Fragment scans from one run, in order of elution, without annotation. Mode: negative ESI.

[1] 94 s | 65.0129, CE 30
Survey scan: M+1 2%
strong (above 50% of base peak): 65.0129 | weak (below 10%): 52.1109,59.9237

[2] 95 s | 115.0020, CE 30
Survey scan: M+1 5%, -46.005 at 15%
strong (above 50% of base peak): 71.0120 | medium (10-50%): 104.4014

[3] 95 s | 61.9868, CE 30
strong (above 50% of base peak): 61.9867

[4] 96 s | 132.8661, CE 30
strong (above 50% of base peak): 132.8661 | weak (below 10%): 78.7701,80.8084,86.5838,91.2118,101.1038

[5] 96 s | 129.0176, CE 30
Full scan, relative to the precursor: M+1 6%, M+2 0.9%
strong (above 50% of base peak): 85.0278 | weak (below 10%): 129.0181

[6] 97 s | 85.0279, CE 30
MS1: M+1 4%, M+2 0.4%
strong (above 50% of base peak): 85.0279 | medium (10-50%): 84.9495 | weak (below 10%): 84.8837,85.0027

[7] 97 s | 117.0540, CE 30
strong (above 50% of base peak): 59.0123,99.9241 | weak (below 10%): 55.9133

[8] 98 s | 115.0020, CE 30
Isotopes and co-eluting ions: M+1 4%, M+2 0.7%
strong (above 50% of base peak): 71.0122 | weak (below 10%): 57.0153,76.8915,115.0019

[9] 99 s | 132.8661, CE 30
strong (above 50% of base peak): 132.8660 | weak (below 10%): 54.0297,121.0880

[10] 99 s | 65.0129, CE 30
strong (above 50% of base peak): 65.0129 | weak (below 10%): 55.1302,56.5103

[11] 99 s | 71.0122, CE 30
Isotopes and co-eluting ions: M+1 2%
strong (above 50% of base peak): 71.0121 | weak (below 10%): 56.7337,63.3351

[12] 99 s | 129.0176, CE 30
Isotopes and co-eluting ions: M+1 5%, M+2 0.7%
strong (above 50% of base peak): 85.0278 | weak (below 10%): 129.0175

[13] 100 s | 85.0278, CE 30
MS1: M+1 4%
strong (above 50% of base peak): 85.0278 | weak (below 10%): 76.0345

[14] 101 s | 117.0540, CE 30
strong (above 50% of base peak): 99.9243 | medium (10-50%): 87.0432

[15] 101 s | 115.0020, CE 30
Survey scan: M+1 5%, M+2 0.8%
strong (above 50% of base peak): 71.0122 | weak (below 10%): 115.0023

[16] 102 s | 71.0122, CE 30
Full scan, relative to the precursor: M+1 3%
strong (above 50% of base peak): 71.0122 | weak (below 10%): 56.0656,60.4485,63.7237,68.2225

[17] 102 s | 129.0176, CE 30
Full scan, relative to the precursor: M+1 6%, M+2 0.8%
strong (above 50% of base peak): 85.0278 | weak (below 10%): 129.0174

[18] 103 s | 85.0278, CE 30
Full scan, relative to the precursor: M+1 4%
strong (above 50% of base peak): 85.0279 | weak (below 10%): 81.9083

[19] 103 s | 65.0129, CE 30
strong (above 50% of base peak): 65.0129 | weak (below 10%): 59.0633,60.6392

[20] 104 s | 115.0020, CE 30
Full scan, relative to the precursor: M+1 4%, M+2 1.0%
strong (above 50% of base peak): 71.0122 | weak (below 10%): 115.0018

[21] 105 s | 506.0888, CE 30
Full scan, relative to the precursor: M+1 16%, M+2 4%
strong (above 50% of base peak): 230.0116 | medium (10-50%): 150.0550,197.3700 | weak (below 10%): 63.2756,73.6197,121.5095,145.7933,164.3190,253.5586,304.2079

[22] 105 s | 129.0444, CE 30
strong (above 50% of base peak): 85.0278

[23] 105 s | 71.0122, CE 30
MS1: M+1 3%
strong (above 50% of base peak): 71.0122

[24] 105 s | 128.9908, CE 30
strong (above 50% of base peak): 85.0278

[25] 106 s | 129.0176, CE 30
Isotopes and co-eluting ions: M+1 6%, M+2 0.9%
strong (above 50% of base peak): 85.0278 | weak (below 10%): 129.0177

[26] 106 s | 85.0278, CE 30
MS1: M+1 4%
strong (above 50% of base peak): 85.0278 | weak (below 10%): 53.0924,57.5731,61.6475,79.0266

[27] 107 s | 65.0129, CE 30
strong (above 50% of base peak): 65.0129 | weak (below 10%): 50.3573,56.2781,57.9089

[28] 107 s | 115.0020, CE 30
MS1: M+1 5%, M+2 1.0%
strong (above 50% of base peak): 71.0122 | weak (below 10%): 115.0018

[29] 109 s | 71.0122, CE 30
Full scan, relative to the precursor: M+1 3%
strong (above 50% of base peak): 71.0122 | weak (below 10%): 69.5836

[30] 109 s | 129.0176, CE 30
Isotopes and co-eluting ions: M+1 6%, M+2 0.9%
strong (above 50% of base peak): 85.0278 | weak (below 10%): 58.5065,129.0170

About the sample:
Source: Homo sapiens
Mass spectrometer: Thermo Q Exactive Plus Orbitrap
Sample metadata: time: time point 9; material: jejunum lumen supernatant; method: HILIC, negative mode; factor: Time point 9
Dataset: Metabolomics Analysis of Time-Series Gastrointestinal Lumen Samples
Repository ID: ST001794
